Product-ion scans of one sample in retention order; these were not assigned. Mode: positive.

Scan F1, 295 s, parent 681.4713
271.1987 : 16
509.1679 : 22
509.1853 : 63
535.2370 : 44
565.2464 : 170
565.2781 : 24
591.3074 : 15
621.3060 : 718
681.4648 : 999

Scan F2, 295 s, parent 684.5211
59.0619 : 18
100.1121 : 58
624.3351 : 20
643.2867 : 470
682.3079 : 10
684.5150 : 999

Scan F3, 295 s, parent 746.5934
88.1136 : 80
184.0734 : 124
303.1960 : 49
364.2626 : 183
383.2524 : 88
383.2716 : 54
574.4997 : 17
746.5960 : 999

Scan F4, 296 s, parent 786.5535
131.0743 : 45
133.0864 : 30
177.1157 : 35
184.0712 : 200
219.1813 : 29
231.1770 : 40
233.1900 : 40
277.2180 : 44
515.3718 : 119
555.8792 : 62
597.4872 : 999
674.3806 : 102
725.4346 : 35
725.4669 : 71
768.4736 : 73
768.5460 : 109
769.4756 : 145
769.5050 : 36

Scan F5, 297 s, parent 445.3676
83.0886 : 21
133.0886 : 104
139.0715 : 53
193.0824 : 94
307.3176 : 79
316.1819 : 455
324.9630 : 163
427.3610 : 233
428.3094 : 863
445.3647 : 999

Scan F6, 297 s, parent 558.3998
57.0721 : 25
121.0626 : 19
133.0889 : 20
135.0763 : 7
147.0840 : 21
165.0894 : 12
165.0955 : 22
175.0944 : 8
177.1182 : 11
191.1017 : 22
233.1868 : 15
277.2210 : 42
317.1272 : 11
317.1486 : 19
321.2336 : 15
556.6241 : 13
558.4005 : 999

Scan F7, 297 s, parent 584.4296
100.1152 : 999

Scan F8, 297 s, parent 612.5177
87.0470 : 27
133.0878 : 11
233.1887 : 59
315.1799 : 188
427.2881 : 149
427.3091 : 79
483.3738 : 296
487.0622 : 21
595.4871 : 94
612.5188 : 999

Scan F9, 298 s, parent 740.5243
133.0848 : 21
177.1173 : 16
184.0742 : 114
253.2180 : 305
740.5181 : 999

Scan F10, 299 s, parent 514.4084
88.1131 : 999
100.1109 : 976

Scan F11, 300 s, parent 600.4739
133.0872 : 104
165.0879 : 60
177.1095 : 47
415.2589 : 119
471.3224 : 51
471.3362 : 76
583.4673 : 226
600.4703 : 999

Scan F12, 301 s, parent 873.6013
147.0812 : 96
233.1884 : 48
277.2140 : 132
634.4485 : 80
678.4280 : 41
810.5018 : 90
873.6068 : 999

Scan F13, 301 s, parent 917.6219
133.0855 : 29
233.1895 : 10
277.2129 : 11
455.3227 : 162
917.6190 : 999

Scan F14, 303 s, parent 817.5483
163.1103 : 84
179.1045 : 55
219.1746 : 298
346.1732 : 21
364.1852 : 39
470.2236 : 90
526.2872 : 76
576.2692 : 71
582.3605 : 35
582.3798 : 13
632.3331 : 182
688.3912 : 283
744.4547 : 160
800.4896 : 23
800.5224 : 70
800.5364 : 19
800.5537 : 19
817.5474 : 999

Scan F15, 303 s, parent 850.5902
184.0702 : 77
665.5145 : 47
665.5524 : 11
763.4347 : 23
832.5626 : 125
832.5934 : 80
850.5942 : 999

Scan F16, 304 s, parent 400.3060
88.1109 : 71
121.0665 : 83
133.0860 : 22
209.1183 : 136
271.1557 : 849
383.2777 : 875
383.3028 : 110
400.3110 : 999

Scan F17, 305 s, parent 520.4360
88.1130 : 345
503.3199 : 75
520.4346 : 999

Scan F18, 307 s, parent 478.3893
88.0785 : 46
88.1127 : 552
272.2008 : 25
418.1648 : 61
478.3893 : 999

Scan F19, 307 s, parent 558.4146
88.1154 : 17
121.0648 : 34
151.0705 : 30
165.0879 : 59
179.0664 : 8
223.0963 : 64
277.2174 : 31
317.1392 : 313
317.1696 : 33
429.2710 : 101
558.4159 : 999

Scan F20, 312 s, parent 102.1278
58.0672 : 12
60.0470 : 165
60.0833 : 158
102.1295 : 999

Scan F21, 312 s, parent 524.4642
159.0857 : 279
227.1279 : 999
233.1874 : 338
253.1232 : 352

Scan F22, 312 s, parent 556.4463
88.1121 : 28
177.1092 : 30
315.1855 : 119
371.2305 : 229
427.2953 : 92
539.4178 : 104
556.4412 : 999

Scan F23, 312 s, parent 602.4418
88.1154 : 16
121.0703 : 19
165.0877 : 77
179.0697 : 161
361.1610 : 336
602.4430 : 999

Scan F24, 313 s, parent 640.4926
100.1111 : 65
509.1776 : 63
511.1927 : 159
511.2148 : 63
623.3137 : 999
623.5001 : 47
640.4868 : 647

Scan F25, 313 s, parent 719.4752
219.1745 : 999
496.2726 : 222
496.3134 : 74
702.4237 : 88
702.4555 : 964
719.4716 : 529

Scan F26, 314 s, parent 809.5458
327.2645 : 23
623.5128 : 485
624.5105 : 999
650.5204 : 70
791.5375 : 118
792.5164 : 68
792.5504 : 27

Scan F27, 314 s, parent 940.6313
277.2180 : 661
752.4966 : 726
801.5299 : 999

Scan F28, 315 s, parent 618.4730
57.0737 : 389
131.0696 : 147
377.2022 : 999

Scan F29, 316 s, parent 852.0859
184.0730 : 999
185.0739 : 62
277.2186 : 75
575.5166 : 315
834.6511 : 131
852.0967 : 661

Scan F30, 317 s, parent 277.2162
57.0738 : 59
157.0187 : 42
179.1045 : 45
235.1710 : 999

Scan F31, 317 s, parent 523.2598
131.0461 : 49
131.0825 : 79
144.0610 : 83
159.0205 : 65
159.0825 : 198
215.0784 : 107
253.1162 : 14
523.2612 : 999

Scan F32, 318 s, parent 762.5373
57.0710 : 12
163.1140 : 27
184.0762 : 44
219.1747 : 180
219.2017 : 12
220.1709 : 28
220.1826 : 48
575.5077 : 26
576.4918 : 13
577.4970 : 26
647.4968 : 212
689.3837 : 170
689.4200 : 21
704.5456 : 57
744.5682 : 44
745.4590 : 73
745.5024 : 59
762.5328 : 999

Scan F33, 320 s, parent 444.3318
121.0647 : 27
133.0846 : 101
165.0867 : 26
227.1371 : 25
277.2021 : 28
315.1791 : 411
427.3029 : 720
427.3247 : 59
444.3288 : 999

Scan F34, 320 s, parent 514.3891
100.1105 : 50
273.1138 : 999
514.3862 : 457

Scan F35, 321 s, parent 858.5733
59.0615 : 40
513.2637 : 22
623.5192 : 12
624.5007 : 323
624.5257 : 116
741.4205 : 39
800.5209 : 41
841.4789 : 55
858.5676 : 999

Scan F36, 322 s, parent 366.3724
55.0553 : 62
88.1116 : 425
201.0454 : 89
279.0965 : 999
331.3270 : 152
349.3226 : 156
349.3490 : 156

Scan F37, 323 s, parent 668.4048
159.0770 : 31
231.0835 : 75
253.1287 : 118
539.2560 : 230
595.3105 : 999
595.3358 : 121
623.3634 : 465
651.2719 : 253
651.3413 : 253
651.3833 : 823

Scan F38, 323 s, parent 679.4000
59.0644 : 92
59.0708 : 34
679.4045 : 999

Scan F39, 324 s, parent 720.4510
100.1114 : 147
135.0824 : 32
177.1098 : 28
277.2187 : 52
621.3444 : 999
621.3797 : 112

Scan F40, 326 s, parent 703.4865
184.0702 : 63
643.2763 : 26
643.3229 : 78
703.4902 : 999

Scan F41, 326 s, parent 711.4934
59.0640 : 859
175.0955 : 296
267.2271 : 365
528.4891 : 771
644.3865 : 284
652.4780 : 999

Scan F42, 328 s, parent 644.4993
403.2295 : 43
459.2785 : 215
515.3661 : 130
644.4910 : 999

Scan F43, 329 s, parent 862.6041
184.0739 : 123
677.5433 : 59
802.5532 : 32
804.5527 : 999
862.6113 : 365

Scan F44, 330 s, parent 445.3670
166.0942 : 160
179.0722 : 42
316.1739 : 111
316.1914 : 222
428.3122 : 999
445.3715 : 394

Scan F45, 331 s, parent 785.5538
164.0071 : 123
184.0683 : 195
203.1354 : 34
219.1721 : 867
220.1786 : 630
233.1949 : 146
600.5109 : 999
626.5134 : 240
644.4739 : 891
651.5430 : 184
767.5020 : 133
767.5392 : 66
768.4760 : 266

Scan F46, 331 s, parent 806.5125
184.0731 : 999
185.0771 : 227
186.0771 : 63
219.1773 : 59
370.1716 : 87
588.3449 : 162

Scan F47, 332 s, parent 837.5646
184.0698 : 32
233.1899 : 35
277.2133 : 27
577.5178 : 328
603.4172 : 43
637.4880 : 57
638.5076 : 25
651.5251 : 39
652.5368 : 177
696.4930 : 20
696.5201 : 20
752.5274 : 88
763.5325 : 21
777.5368 : 14
779.5355 : 56
779.5709 : 7
801.4619 : 14
837.5555 : 999

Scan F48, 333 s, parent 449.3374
59.0618 : 999
59.0693 : 257
432.3693 : 232

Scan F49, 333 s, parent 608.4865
133.0860 : 11
253.2175 : 204
271.1610 : 65
591.3622 : 24
591.4635 : 96
608.4819 : 999

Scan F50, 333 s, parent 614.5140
88.0764 : 14
88.1122 : 163
614.5068 : 999

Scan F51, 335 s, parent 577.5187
89.0615 : 42
133.0873 : 127
134.0882 : 28
165.0903 : 40
177.1141 : 76
192.1060 : 38
209.1170 : 48
210.1166 : 32
233.1868 : 43
234.1963 : 80
277.2178 : 177
278.2238 : 135
447.2637 : 62
448.2490 : 119
448.2682 : 95
516.4057 : 33
560.3917 : 999
577.5183 : 833

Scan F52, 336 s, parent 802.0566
203.1431 : 35
219.1750 : 999
220.1783 : 39
784.5220 : 134
785.5305 : 22

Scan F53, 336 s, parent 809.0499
184.0733 : 999
185.0776 : 69
186.0758 : 69
219.1753 : 41
277.2179 : 46
341.3073 : 42
371.1825 : 44
623.5026 : 166
649.5307 : 58
790.5231 : 51
790.5747 : 116
791.6088 : 39
809.0540 : 400

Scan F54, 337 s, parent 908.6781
123.0533 : 123
184.0752 : 43
327.2864 : 29
629.5590 : 198
630.5275 : 436
631.5430 : 357
643.4532 : 80
767.4962 : 44
826.5278 : 340
891.6086 : 189
908.6760 : 999

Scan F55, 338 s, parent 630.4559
57.0746 : 12
113.1291 : 12
131.0712 : 17
147.0803 : 11
165.0887 : 17
233.1797 : 9
277.2181 : 34
509.8127 : 39
630.4569 : 999

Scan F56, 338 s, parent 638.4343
88.1140 : 118
215.1442 : 54
223.0482 : 30
397.0547 : 37
453.1237 : 96
509.1881 : 259
565.2101 : 27
565.2441 : 163
621.3114 : 999
638.4309 : 410

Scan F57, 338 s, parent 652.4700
57.0740 : 21
102.1288 : 46
145.1020 : 24
342.3099 : 58
389.3501 : 22
475.7674 : 46
531.8265 : 20
652.4760 : 999

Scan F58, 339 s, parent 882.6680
184.0702 : 45
262.0474 : 32
277.2144 : 13
307.2658 : 53
399.2381 : 35
399.2496 : 15
446.1499 : 21
446.1631 : 86
603.5215 : 43
604.5128 : 12
604.5416 : 66
604.5605 : 12
605.5439 : 233
664.3292 : 19
781.5583 : 114
865.4550 : 15
865.5641 : 18
882.6639 : 999

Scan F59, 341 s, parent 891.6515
184.0730 : 127
614.5277 : 58
629.5310 : 33
630.5573 : 26
631.5442 : 42
651.5318 : 25
804.5547 : 999
833.5823 : 41
891.6609 : 217

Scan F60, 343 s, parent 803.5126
203.1422 : 35
219.1744 : 999
220.1780 : 743
221.1809 : 172
730.4702 : 29
785.5281 : 36
786.5314 : 256

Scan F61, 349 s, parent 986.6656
341.2997 : 42
627.5406 : 330
651.5404 : 11
703.5698 : 17
828.5696 : 24
887.5444 : 19
926.4938 : 32
926.5324 : 13
986.6674 : 999

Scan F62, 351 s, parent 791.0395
605.5386 : 22
647.5037 : 87
648.5045 : 171
649.5099 : 999
650.5135 : 77

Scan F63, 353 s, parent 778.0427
147.0812 : 194
184.0700 : 787
185.0786 : 163
595.4681 : 391
719.4243 : 429
719.4754 : 107
756.5619 : 660
769.5233 : 999

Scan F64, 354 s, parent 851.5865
184.0713 : 32
651.5302 : 956
652.5367 : 999
665.5579 : 20
666.5549 : 211
764.4828 : 60
768.5717 : 35
833.5940 : 43
834.5594 : 381

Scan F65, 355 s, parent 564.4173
57.0733 : 15
163.0838 : 78
564.4195 : 999

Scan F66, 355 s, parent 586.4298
277.2101 : 26
586.4321 : 999

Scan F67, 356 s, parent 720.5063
79.0576 : 38
100.1125 : 85
184.0723 : 343
185.0799 : 116
251.2413 : 45
336.2163 : 52
336.2345 : 183
336.2502 : 143
385.2763 : 999
579.4602 : 68
579.4810 : 291

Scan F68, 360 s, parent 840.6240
184.0722 : 153
653.5568 : 32
654.5344 : 40
654.5600 : 71
655.5551 : 346
657.4958 : 21
741.5212 : 23
781.4806 : 24
782.5697 : 999
823.5400 : 52

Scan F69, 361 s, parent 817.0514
184.0729 : 999
185.0742 : 77
631.5739 : 147
633.4803 : 613
675.5174 : 139
733.5526 : 79
757.4778 : 348
758.5334 : 54
758.5737 : 465
799.5667 : 83
804.5413 : 55
805.5634 : 83
806.5900 : 415
807.5749 : 332
808.5675 : 258
809.5634 : 83
817.0481 : 56

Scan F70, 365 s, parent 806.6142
86.0977 : 43
124.9998 : 105
166.0625 : 21
184.0726 : 999
184.9613 : 21
496.3407 : 46
550.3301 : 23
803.9974 : 115

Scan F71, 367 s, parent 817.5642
184.0736 : 296
185.0739 : 24
550.3342 : 73
623.4920 : 27
631.5604 : 27
632.5454 : 31
645.4769 : 107
645.4957 : 115
676.5304 : 46
758.5634 : 53
759.5759 : 69
769.4769 : 205
806.5722 : 999
807.5755 : 212
808.5747 : 41
808.5981 : 75
809.5860 : 61
817.5754 : 536

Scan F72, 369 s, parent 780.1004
184.0734 : 999
185.0755 : 52
575.5015 : 33
591.5357 : 34
597.4866 : 177
624.5096 : 37
638.5173 : 64
721.4777 : 256
758.5685 : 370
759.5743 : 484
760.5750 : 181
778.0610 : 51

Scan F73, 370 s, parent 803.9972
124.9964 : 20
146.9828 : 39
184.0733 : 615
185.0732 : 37
313.2740 : 43
489.2272 : 23
599.4781 : 21
599.5088 : 45
618.5579 : 56
621.4837 : 631
662.5107 : 56
662.5331 : 56
745.4763 : 584
758.5524 : 130
782.5701 : 979
783.5732 : 999
784.5753 : 362
785.5606 : 51

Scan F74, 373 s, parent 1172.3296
184.0773 : 157
478.3235 : 26
621.4745 : 35
721.4712 : 108
745.4673 : 52
758.5677 : 247
758.5910 : 105
759.5410 : 22
759.5638 : 136
780.5187 : 126
780.5515 : 509
781.5433 : 56
782.5673 : 693
783.5586 : 85
804.5482 : 999
805.5555 : 177
1044.2046 : 39
1172.3436 : 603

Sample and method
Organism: Rattus norvegicus
Sample: material: isolated skeletal muscle mitochondria (gastrocnemius); treatment: 10 minutes exercise; method: positive mode; strain: low capacity runner (LCR)
Project: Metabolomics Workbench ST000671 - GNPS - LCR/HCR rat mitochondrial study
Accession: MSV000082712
